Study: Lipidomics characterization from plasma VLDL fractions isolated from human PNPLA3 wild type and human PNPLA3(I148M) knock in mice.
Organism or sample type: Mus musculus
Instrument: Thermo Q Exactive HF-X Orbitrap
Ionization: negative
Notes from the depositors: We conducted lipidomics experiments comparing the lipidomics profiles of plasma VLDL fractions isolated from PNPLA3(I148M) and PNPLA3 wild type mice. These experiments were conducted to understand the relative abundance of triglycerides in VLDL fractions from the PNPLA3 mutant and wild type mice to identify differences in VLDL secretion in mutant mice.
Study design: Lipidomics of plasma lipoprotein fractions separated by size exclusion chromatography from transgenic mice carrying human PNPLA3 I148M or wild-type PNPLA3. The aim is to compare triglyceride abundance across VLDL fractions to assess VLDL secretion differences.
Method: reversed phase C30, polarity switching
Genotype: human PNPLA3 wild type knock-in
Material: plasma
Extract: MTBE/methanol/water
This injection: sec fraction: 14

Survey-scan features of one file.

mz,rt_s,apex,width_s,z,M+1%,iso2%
253.0824,227,4.7e4,14,-,-,-
229.0505,228,7.3e4,37,-,-,-
471.9428,228,6.3e4,12,-,-,-
576.8822,228,5.5e4,7,-,-,-
590.8978,228,5.3e4,21,-,-,-
472.9107,228,5.2e4,18,-,-,-
638.8133,228,4.6e4,4,-,-,-
480.9608,229,6.0e4,66,-,-,-
494.8526,230,6.0e4,19,-,-,-
844.9483,230,6.8e4,37,-,-,-
680.4151,231,1.5e5,13,-,-,-
249.1187,231,6.9e4,25,-,-,-
548.8828,231,5.4e4,12,-,-,-
224.9435,232,9.9e4,5,-,-,-
301.5263,232,4.9e4,15,-,-,-
348.8573,233,6.8e4,41,-,-,-
470.9129,233,6.0e4,12,-,-,-
235.9192,233,5.2e4,7,-,-,-
681.4192,234,6.4e4,16,-,-,-
250.1605,235,6.8e4,24,-,-,-
426.8863,235,6.6e4,32,-,-,-
247.7946,235,6.5e4,64,-,-,-
239.9029,235,4.8e4,9,-,-,-
460.8918,236,5.6e4,12,-,-,-
244.0554,236,5.0e4,17,-,-,-
227.0281,237,8.5e4,29,-,-,-
534.9312,238,8.9e4,40,-,-,-
346.9972,238,5.1e4,8,-,-,-
571.8930,239,4.7e4,10,-,-,-
506.8719,239,4.6e4,10,-,-,-
222.8975,239,5.0e4,21,-,-,-
346.8841,240,6.6e4,26,-,-,-
540.9236,240,6.0e4,30,-,-,-
356.8881,241,6.6e4,98,-,-,-
212.9790,242,5.6e4,20,-,-,-
458.8946,243,8.9e4,57,-,-,-
248.8305,243,8.5e4,45,-,-,-
348.8825,244,7.0e4,15,-,-,-
576.8826,244,6.0e4,14,-,-,-
335.8916,244,5.3e4,9,-,-,-
